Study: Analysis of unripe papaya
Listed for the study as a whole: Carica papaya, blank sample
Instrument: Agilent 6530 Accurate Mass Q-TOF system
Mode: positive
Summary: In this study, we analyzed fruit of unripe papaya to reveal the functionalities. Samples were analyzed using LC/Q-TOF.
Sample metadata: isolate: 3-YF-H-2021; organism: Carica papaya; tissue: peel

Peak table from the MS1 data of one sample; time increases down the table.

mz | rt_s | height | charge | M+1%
186.961 | 456 | 1.6e3 | - | -
176.027 | 458 | 1.1e3 | - | -
100.932 | 458 | 1.5e3 | - | -
98.982 | 458 | 1.7e3 | - | -
142.962 | 459 | 1.7e3 | - | -
112.960 | 460 | 1.4e3 | - | -
114.982 | 461 | 1.6e3 | - | -
98.979 | 463 | 1.3e3 | - | -
109.944 | 463 | 1.3e3 | - | -
172.972 | 463 | 1.2e3 | - | -
59.050 | 465 | 1.1e3 | - | -
112.957 | 465 | 1.7e3 | - | -
139.965 | 466 | 1.5e3 | - | -
176.026 | 468 | 1.1e3 | - | -
143.033 | 468 | 1.1e3 | - | -
131.930 | 469 | 1.5e3 | - | -
186.960 | 469 | 1.4e3 | - | -
139.967 | 470 | 1.5e3 | - | -
140.954 | 470 | 2.3e3 | - | -
191.954 | 471 | 1.4e3 | - | -
111.984 | 471 | 1.4e3 | - | -
98.980 | 471 | 1.3e3 | - | -
182.984 | 473 | 2.6e3 | - | -
186.963 | 473 | 1.3e3 | - | -
98.976 | 474 | 1.2e3 | - | -
100.936 | 475 | 1.2e3 | - | -
959.964 | 475 | 1.8e3 | - | -
186.958 | 475 | 1.3e3 | - | -
140.954 | 475 | 2.1e3 | - | -
122.053 | 476 | 2.6e3 | - | -
98.977 | 476 | 1.3e3 | - | -
249.994 | 477 | 1.6e3 | - | -
100.932 | 478 | 1.6e3 | - | -
176.028 | 478 | 1.3e3 | - | -
191.953 | 480 | 1.3e3 | - | -
172.974 | 481 | 1.3e3 | - | -
186.965 | 481 | 1.3e3 | - | -
176.930 | 481 | 2.5e3 | - | -
186.959 | 484 | 1.5e3 | - | -
140.954 | 484 | 2.0e3 | - | -
98.976 | 485 | 1.3e3 | - | -
130.966 | 485 | 2.7e3 | - | -
142.965 | 485 | 1.8e3 | - | -
139.965 | 485 | 1.5e3 | - | -
112.958 | 486 | 1.6e3 | - | -
140.958 | 486 | 1.5e3 | - | -
143.960 | 487 | 1.3e3 | - | -
191.953 | 488 | 1.4e3 | - | -
98.981 | 488 | 1.6e3 | - | -
131.930 | 488 | 1.4e3 | - | -
156.969 | 489 | 1.2e3 | - | -
70.958 | 489 | 1.2e3 | - | -
172.975 | 490 | 1.2e3 | - | -
117.935 | 491 | 1.7e3 | - | -
98.976 | 491 | 1.2e3 | - | -
143.960 | 492 | 1.3e3 | - | -
159.968 | 493 | 1.5e3 | - | -
694.141 | 494 | 1.1e3 | - | -
157.966 | 494 | 2.8e3 | - | -
133.067 | 495 | 2.1e3 | - | -
142.962 | 495 | 1.6e3 | - | -
116.053 | 495 | 1.3e3 | - | -
139.970 | 496 | 1.4e3 | - | -
191.955 | 496 | 1.4e3 | - | -
99.968 | 496 | 1.3e3 | - | -
186.964 | 497 | 1.4e3 | - | -
98.975 | 498 | 1.2e3 | - | -
249.995 | 498 | 1.8e3 | - | -
111.983 | 498 | 1.5e3 | - | -
140.956 | 500 | 2.2e3 | - | -
140.954 | 500 | 1.8e3 | - | -
142.962 | 500 | 1.7e3 | - | -
122.053 | 501 | 2.4e3 | - | -
186.960 | 501 | 1.6e3 | - | -
143.958 | 501 | 1.2e3 | - | -
98.978 | 503 | 1.3e3 | - | -
59.050 | 503 | 1.1e3 | - | -
159.969 | 504 | 1.2e3 | - | -
959.964 | 504 | 1.7e3 | - | -
191.954 | 504 | 1.5e3 | - | -
139.966 | 505 | 1.8e3 | - | -
111.985 | 505 | 1.2e3 | - | -
157.996 | 507 | 2.6e3 | - | -
100.936 | 507 | 1.3e3 | - | -
70.958 | 507 | 1.2e3 | - | -
121.139 | 508 | 1.4e3 | - | -
694.140 | 508 | 1.4e3 | - | -
142.962 | 509 | 1.6e3 | - | -
186.963 | 509 | 1.4e3 | - | -
72.938 | 510 | 3.0e3 | - | -
114.982 | 510 | 1.7e3 | - | -
98.976 | 510 | 1.5e3 | - | -
176.028 | 510 | 1.2e3 | - | -
99.968 | 510 | 1.1e3 | - | -
176.929 | 511 | 2.0e3 | - | -
186.961 | 512 | 1.5e3 | - | -
98.981 | 513 | 1.5e3 | - | -
111.983 | 513 | 1.4e3 | - | -
100.934 | 513 | 1.2e3 | - | -
87.924 | 514 | 1.4e3 | - | -
99.968 | 515 | 1.3e3 | - | -
112.956 | 515 | 1.9e3 | - | -
114.981 | 515 | 1.6e3 | - | -
186.959 | 515 | 1.5e3 | - | -
116.053 | 515 | 1.3e3 | - | -
143.960 | 516 | 1.5e3 | - | -
142.963 | 516 | 1.9e3 | - | -
959.965 | 516 | 2.0e3 | - | -
159.969 | 516 | 1.2e3 | - | -
199.998 | 516 | 2.0e3 | - | -
191.954 | 518 | 1.5e3 | - | -
112.959 | 518 | 1.6e3 | - | -
98.977 | 519 | 1.4e3 | - | -
100.932 | 520 | 1.2e3 | - | -
186.962 | 520 | 1.5e3 | - | -
89.940 | 521 | 1.2e3 | - | -
112.957 | 521 | 2.1e3 | - | -
156.969 | 522 | 1.2e3 | - | -
154.967 | 522 | 1.3e3 | - | -
159.968 | 524 | 1.5e3 | - | -
143.958 | 524 | 1.2e3 | - | -
176.026 | 524 | 1.1e3 | - | -
694.140 | 524 | 1.2e3 | - | -
100.933 | 525 | 1.2e3 | - | -
172.975 | 525 | 1.3e3 | - | -
154.966 | 526 | 1.4e3 | - | -
182.981 | 526 | 2.7e3 | - | -
98.978 | 528 | 1.3e3 | - | -
172.970 | 529 | 1.2e3 | - | -
186.960 | 529 | 1.7e3 | - | -
111.984 | 530 | 1.3e3 | - | -
143.960 | 531 | 1.2e3 | - | -
139.966 | 532 | 1.7e3 | - | -
142.961 | 533 | 1.8e3 | - | -
131.928 | 533 | 1.6e3 | - | -
77.502 | 534 | 1.1e3 | - | -
191.954 | 534 | 1.8e3 | - | -
176.930 | 536 | 2.6e3 | - | -
200.000 | 536 | 2.1e3 | - | -
159.970 | 536 | 1.1e3 | - | -
143.960 | 536 | 1.3e3 | - | -
959.964 | 537 | 1.8e3 | - | -
142.962 | 537 | 2.0e3 | - | -
140.955 | 539 | 2.2e3 | - | -
100.934 | 539 | 1.4e3 | - | -
186.960 | 540 | 1.8e3 | - | -
131.932 | 540 | 1.3e3 | - | -
139.966 | 541 | 1.6e3 | - | -
112.957 | 541 | 1.4e3 | - | -
142.963 | 542 | 2.2e3 | - | -
114.982 | 542 | 1.8e3 | - | -
249.995 | 543 | 2.3e3 | - | -
159.969 | 544 | 1.3e3 | - | -
191.956 | 544 | 1.4e3 | - | -
156.970 | 546 | 1.2e3 | - | -
111.986 | 546 | 1.4e3 | - | -
98.979 | 547 | 1.5e3 | - | -
112.957 | 550 | 1.8e3 | - | -
142.962 | 551 | 1.6e3 | - | -
99.926 | 553 | 1.3e3 | - | -
142.964 | 553 | 1.7e3 | - | -
98.978 | 554 | 1.5e3 | - | -
186.959 | 555 | 1.6e3 | - | -
139.965 | 556 | 1.8e3 | - | -
176.026 | 557 | 1.2e3 | - | -
142.962 | 557 | 1.7e3 | - | -
959.965 | 557 | 2.1e3 | - | -
191.952 | 558 | 1.5e3 | - | -
154.967 | 558 | 1.2e3 | - | -
172.969 | 559 | 1.2e3 | - | -
142.965 | 560 | 1.5e3 | - | -
204.985 | 560 | 1.2e3 | - | -
143.959 | 560 | 1.5e3 | - | -
140.955 | 561 | 2.5e3 | - | -
131.930 | 561 | 1.5e3 | - | -
159.966 | 562 | 1.3e3 | - | -
98.975 | 564 | 1.3e3 | - | -
100.934 | 564 | 1.5e3 | - | -
121.138 | 565 | 1.7e3 | - | -
186.962 | 565 | 1.2e3 | - | -
113.964 | 566 | 1.9e3 | - | -
191.954 | 566 | 1.3e3 | - | -
87.925 | 566 | 2.1e3 | - | -
154.966 | 566 | 1.2e3 | - | -
98.977 | 567 | 1.2e3 | - | -
111.982 | 567 | 1.3e3 | - | -
98.981 | 568 | 1.5e3 | - | -
199.999 | 569 | 2.0e3 | - | -
186.959 | 569 | 1.7e3 | - | -
112.955 | 569 | 1.6e3 | - | -
159.969 | 569 | 1.2e3 | - | -
98.981 | 572 | 1.5e3 | - | -
100.932 | 573 | 1.3e3 | - | -
112.957 | 573 | 1.8e3 | - | -
172.971 | 573 | 1.3e3 | - | -
130.925 | 573 | 1.2e3 | - | -
143.959 | 573 | 1.5e3 | - | -
122.053 | 574 | 2.8e3 | - | -
139.964 | 574 | 1.5e3 | - | -
129.970 | 574 | 1.4e3 | - | -
186.964 | 574 | 1.2e3 | - | -
158.000 | 575 | 2.9e3 | - | -
191.954 | 575 | 1.4e3 | - | -
139.968 | 575 | 1.4e3 | - | -
99.926 | 576 | 1.3e3 | - | -
191.952 | 576 | 1.4e3 | - | -
98.974 | 576 | 1.3e3 | - | -
100.934 | 577 | 1.4e3 | - | -
139.965 | 577 | 2.0e3 | - | -
114.982 | 577 | 1.9e3 | - | -
172.971 | 577 | 1.5e3 | - | -
154.967 | 577 | 1.2e3 | - | -
142.963 | 578 | 1.9e3 | - | -
159.970 | 578 | 1.3e3 | - | -
89.940 | 578 | 1.2e3 | - | -
959.964 | 578 | 1.9e3 | - | -
176.028 | 578 | 1.2e3 | - | -
191.957 | 579 | 1.3e3 | - | -
124.962 | 579 | 1.3e3 | - | -
186.963 | 581 | 1.4e3 | - | -
142.965 | 581 | 1.7e3 | - | -
176.025 | 582 | 1.2e3 | - | -
191.953 | 582 | 1.8e3 | - | -
116.977 | 583 | 1.1e3 | - | -
191.953 | 584 | 1.4e3 | - | -
176.028 | 584 | 1.2e3 | - | -
186.960 | 585 | 1.5e3 | - | -
100.937 | 585 | 1.3e3 | - | -
124.962 | 585 | 1.2e3 | - | -
100.933 | 586 | 1.3e3 | - | -
140.957 | 586 | 1.7e3 | - | -
130.925 | 587 | 1.2e3 | - | -
113.963 | 587 | 1.8e3 | - | -
98.977 | 587 | 1.2e3 | - | -
191.956 | 588 | 1.5e3 | - | -
122.053 | 588 | 2.5e3 | - | -
191.952 | 589 | 1.4e3 | - | -
117.935 | 590 | 1.8e3 | - | -
186.960 | 591 | 1.3e3 | - | -
204.984 | 591 | 1.2e3 | - | -
98.979 | 591 | 1.4e3 | - | -
158.000 | 594 | 2.9e3 | - | -
139.964 | 594 | 1.5e3 | - | -
176.028 | 594 | 1.2e3 | - | -
694.135 | 595 | 1.2e3 | - | -
100.934 | 596 | 1.3e3 | - | -
111.984 | 597 | 1.5e3 | - | -
191.955 | 597 | 1.4e3 | - | -
116.053 | 598 | 2.0e3 | - | -
142.962 | 598 | 2.3e3 | - | -
154.967 | 598 | 1.6e3 | - | -
139.964 | 598 | 1.5e3 | - | -
99.968 | 598 | 1.3e3 | - | -
70.958 | 599 | 1.3e3 | - | -
172.970 | 600 | 1.2e3 | - | -
100.935 | 600 | 1.2e3 | - | -
172.973 | 600 | 1.3e3 | - | -
113.963 | 601 | 2.3e3 | - | -
98.973 | 601 | 1.2e3 | - | -
139.967 | 601 | 1.5e3 | - | -
249.995 | 603 | 2.5e3 | - | -
139.963 | 603 | 1.8e3 | - | -
121.139 | 604 | 1.5e3 | - | -
112.957 | 605 | 1.6e3 | - | -
111.983 | 605 | 1.2e3 | - | -
186.964 | 606 | 1.4e3 | - | -
130.966 | 607 | 2.7e3 | - | -
122.053 | 608 | 2.7e3 | - | -
959.964 | 608 | 1.8e3 | - | -
204.986 | 608 | 1.8e3 | - | -
159.970 | 608 | 1.2e3 | - | -
70.958 | 609 | 1.2e3 | - | -
249.995 | 609 | 2.1e3 | - | -
139.966 | 613 | 1.7e3 | - | -
137.964 | 613 | 1.1e3 | - | -
156.970 | 615 | 1.2e3 | - | -
111.984 | 616 | 1.3e3 | - | -
249.997 | 618 | 1.8e3 | - | -
199.999 | 619 | 2.3e3 | - | -
133.067 | 619 | 2.5e3 | - | -
143.959 | 619 | 1.6e3 | - | -
186.961 | 619 | 1.5e3 | - | -
191.954 | 620 | 1.8e3 | - | -
139.964 | 620 | 1.9e3 | - | -
130.925 | 620 | 1.2e3 | - | -
184.984 | 620 | 1.1e3 | - | -
131.930 | 621 | 1.5e3 | - | -
100.934 | 621 | 1.2e3 | - | -
176.025 | 624 | 1.2e3 | - | -
176.027 | 626 | 1.2e3 | - | -
159.970 | 627 | 1.4e3 | - | -
100.932 | 627 | 1.1e3 | - | -
186.963 | 629 | 1.5e3 | - | -
112.957 | 629 | 1.8e3 | - | -
126.963 | 629 | 1.1e3 | - | -
172.971 | 631 | 1.2e3 | - | -
139.966 | 632 | 1.9e3 | - | -
100.934 | 634 | 1.5e3 | - | -
130.926 | 634 | 1.2e3 | - | -
176.027 | 634 | 1.2e3 | - | -
121.139 | 635 | 1.5e3 | - | -
142.962 | 635 | 2.2e3 | - | -
154.967 | 635 | 1.4e3 | - | -
156.970 | 635 | 1.1e3 | - | -
112.955 | 637 | 1.4e3 | - | -
186.961 | 637 | 1.4e3 | - | -
113.963 | 638 | 1.9e3 | - | -
694.139 | 639 | 1.1e3 | - | -
99.926 | 639 | 1.1e3 | - | -
182.984 | 639 | 2.9e3 | - | -
116.053 | 640 | 2.1e3 | - | -
139.969 | 640 | 1.3e3 | - | -
959.964 | 640 | 1.9e3 | - | -
111.984 | 640 | 1.2e3 | - | -
112.957 | 641 | 1.6e3 | - | -
98.977 | 641 | 1.3e3 | - | -
130.925 | 642 | 1.3e3 | - | -
204.983 | 642 | 1.2e3 | - | -
191.955 | 642 | 1.8e3 | - | -
159.970 | 642 | 1.2e3 | - | -
114.983 | 643 | 2.2e3 | - | -
139.963 | 645 | 1.4e3 | - | -
176.027 | 645 | 1.3e3 | - | -
158.000 | 646 | 3.0e3 | - | -
156.973 | 646 | 1.3e3 | - | -
154.967 | 647 | 1.2e3 | - | -
189.970 | 647 | 1.1e3 | - | -
140.954 | 648 | 2.6e3 | - | -
130.924 | 648 | 1.2e3 | - | -
176.028 | 648 | 1.2e3 | - | -
154.966 | 649 | 1.2e3 | - | -
128.951 | 649 | 2.9e3 | - | -
130.926 | 652 | 1.2e3 | - | -
89.940 | 654 | 1.2e3 | - | -
122.053 | 655 | 2.5e3 | - | -
100.934 | 655 | 1.3e3 | - | -
156.971 | 656 | 1.4e3 | - | -
204.984 | 656 | 1.2e3 | - | -
98.980 | 658 | 1.5e3 | - | -
172.973 | 660 | 1.5e3 | - | -
249.995 | 660 | 2.6e3 | - | -
154.966 | 660 | 1.6e3 | - | -
142.962 | 661 | 1.7e3 | - | -
186.961 | 661 | 1.4e3 | - | -
959.964 | 661 | 2.0e3 | - | -
100.935 | 661 | 1.2e3 | - | -
191.954 | 662 | 1.7e3 | - | -
176.026 | 662 | 1.3e3 | - | -
87.927 | 662 | 1.2e3 | - | -
137.964 | 662 | 1.2e3 | - | -
139.963 | 663 | 1.7e3 | - | -
98.972 | 663 | 1.2e3 | - | -
114.982 | 663 | 2.1e3 | - | -
117.935 | 664 | 1.9e3 | - | -
143.959 | 664 | 1.6e3 | - | -
98.977 | 664 | 1.6e3 | - | -
189.967 | 664 | 1.2e3 | - | -
131.930 | 665 | 1.6e3 | - | -
186.963 | 667 | 1.6e3 | - | -
204.985 | 667 | 1.3e3 | - | -
100.933 | 668 | 1.6e3 | - | -
142.963 | 668 | 1.6e3 | - | -
189.970 | 668 | 1.2e3 | - | -
199.999 | 669 | 2.0e3 | - | -
99.926 | 669 | 1.2e3 | - | -
122.053 | 670 | 2.9e3 | - | -
172.971 | 670 | 1.2e3 | - | -
159.969 | 670 | 1.2e3 | - | -
99.968 | 671 | 1.7e3 | - | -
184.984 | 671 | 1.4e3 | - | -
172.974 | 671 | 1.3e3 | - | -
154.996 | 673 | 1.2e3 | - | -
159.968 | 673 | 1.2e3 | - | -
98.977 | 674 | 1.3e3 | - | -
143.959 | 675 | 1.6e3 | - | -
204.983 | 676 | 1.2e3 | - | -
142.962 | 676 | 2.0e3 | - | -
100.932 | 678 | 1.4e3 | - | -
154.966 | 678 | 1.3e3 | - | -
184.985 | 679 | 1.2e3 | - | -
59.050 | 680 | 1.2e3 | - | -
99.968 | 682 | 1.4e3 | - | -
139.965 | 682 | 1.9e3 | - | -
191.952 | 682 | 1.5e3 | - | -
140.954 | 683 | 2.5e3 | - | -
191.955 | 683 | 1.6e3 | - | -
143.962 | 683 | 1.4e3 | - | -
217.956 | 683 | 1.2e3 | - | -
156.972 | 683 | 1.1e3 | - | -
100.934 | 684 | 1.4e3 | - | -
142.965 | 684 | 1.3e3 | - | -
204.983 | 684 | 1.3e3 | - | -
111.984 | 685 | 1.5e3 | - | -
98.979 | 686 | 1.2e3 | - | -
158.000 | 686 | 2.5e3 | - | -
131.930 | 687 | 1.8e3 | - | -
184.984 | 687 | 1.2e3 | - | -
186.959 | 688 | 1.5e3 | - | -
959.963 | 688 | 1.9e3 | - | -
142.961 | 688 | 1.8e3 | - | -
